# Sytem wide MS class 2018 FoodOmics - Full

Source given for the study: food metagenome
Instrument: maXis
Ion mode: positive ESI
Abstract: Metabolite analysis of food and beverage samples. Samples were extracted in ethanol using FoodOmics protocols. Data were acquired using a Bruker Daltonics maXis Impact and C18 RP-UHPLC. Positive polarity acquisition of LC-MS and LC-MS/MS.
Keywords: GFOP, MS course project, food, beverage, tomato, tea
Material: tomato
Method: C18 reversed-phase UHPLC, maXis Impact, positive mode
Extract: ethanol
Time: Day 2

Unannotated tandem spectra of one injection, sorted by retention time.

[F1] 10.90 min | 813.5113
301.2099:49 533.2686:136 557.2676:121 558.2684:49 743.4609:42 745.4780:52 746.4725:38 747.4772:42 748.4844:38 813.5097:999

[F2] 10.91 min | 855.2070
853.5770:91 855.2072:999

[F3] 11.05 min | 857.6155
216.9207:47 226.9479:57 283.0178:46 857.6100:999

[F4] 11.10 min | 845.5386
521.3091:61 777.5485:999 778.5537:459 779.5544:134

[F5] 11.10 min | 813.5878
745.4651:19 747.4999:18 810.5665:19 811.5557:17 813.5849:999

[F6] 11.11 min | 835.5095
767.4564:100 768.4681:32 777.5458:999 778.5521:645 779.5558:129 780.5498:34

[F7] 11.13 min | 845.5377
216.9211:31 497.3102:51 521.3132:31 777.4272:30 777.5500:999 778.5555:575 779.5543:134 780.5516:46

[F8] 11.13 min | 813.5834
216.9223:29 743.4640:26 745.4839:32 746.4745:44 747.5039:29 813.5867:999

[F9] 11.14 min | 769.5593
226.9473:29 323.1943:23 325.2150:16 487.2184:18 643.4619:44 644.4487:17 767.4606:193 769.5594:999

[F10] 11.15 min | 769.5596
216.9228:15 226.9493:40 323.1936:24 467.2614:23 487.2235:22 489.2391:29 637.4826:18 643.4521:23 767.4637:138 769.5594:999

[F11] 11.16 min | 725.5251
148.9952:275 216.9190:82 226.9470:94 317.8797:65 577.5186:73 597.4856:159 599.4988:65 722.4963:62 723.4901:173 725.5312:999

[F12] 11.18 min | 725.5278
148.9970:208 216.9183:33 226.9528:83 575.5004:57 597.4920:127 598.4885:59 599.5027:64 722.4888:34 723.4926:74 725.5309:999

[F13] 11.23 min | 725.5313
148.9954:83 216.9208:31 226.9502:25 575.4957:22 577.5164:18 597.4898:57 599.5048:20 600.5115:21 723.4893:38 725.5320:999

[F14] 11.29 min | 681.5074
216.9226:61 295.8976:36 611.4691:39 679.4437:37 681.5071:999

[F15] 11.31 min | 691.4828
148.9980:560 167.0086:40 216.9208:49 226.9519:52 317.8782:48 565.4705:40 583.4874:49 584.4860:43 689.4696:57 691.4821:999

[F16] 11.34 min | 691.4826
148.9964:819 167.0074:86 284.1157:51 317.8764:40 583.4871:81 584.4908:44 691.4827:999

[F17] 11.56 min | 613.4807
335.2599:58 357.2411:42 613.4799:999

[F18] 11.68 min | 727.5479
148.9960:44 226.9505:52 577.5065:42 599.5022:49 685.4347:999 686.4416:231 687.4475:79 724.4960:47 725.5142:73 727.5469:219

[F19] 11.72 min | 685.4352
683.5204:22 685.4354:999

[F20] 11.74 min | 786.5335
123.0918:129 124.0877:999 125.0829:220 184.0687:47 187.0362:118 607.3802:46 663.4492:40

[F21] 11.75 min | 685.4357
683.5221:13 685.4360:999

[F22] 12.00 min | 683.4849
90.9771:42 317.8784:47 559.5121:72 615.4964:999 616.5006:597 617.5079:95

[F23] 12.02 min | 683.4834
615.4960:999 616.4995:505 617.5022:89

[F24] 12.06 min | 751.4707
615.4948:999 616.5017:533 617.4979:130 622.4915:46 748.4948:52 749.5084:61

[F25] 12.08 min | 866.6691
216.9228:48 863.4916:189 864.4905:70 866.6667:999

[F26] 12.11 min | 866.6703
216.9223:27 226.9508:70 264.0650:38 266.0851:28 593.2740:31 863.4908:124 863.7422:28 864.4992:85 866.6706:999

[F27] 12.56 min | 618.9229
373.9666:164 393.9699:246 413.9731:176 415.9686:179 455.9845:226 475.9944:365 477.9868:588 540.0031:999 558.0129:511 615.5788:184

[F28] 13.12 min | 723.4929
148.9966:999 575.5020:239 576.5061:170 577.5222:148 597.4839:515 598.4885:263 599.4979:241 720.4641:130 721.4810:160 723.4971:608

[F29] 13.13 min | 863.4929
200.9486:39 216.9237:47 226.9504:50 283.0214:100 583.2526:91 605.2318:53 607.2498:88 793.4933:66 861.4767:658 863.4922:999

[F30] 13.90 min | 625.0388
477.9878:47 540.0054:110 558.0159:42 622.0289:999 623.0317:177

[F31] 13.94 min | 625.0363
477.9890:46 540.0056:109 558.0165:40 622.0291:999 623.0317:182

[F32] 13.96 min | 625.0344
477.9891:47 540.0059:115 558.0175:41 622.0292:999 623.0317:187
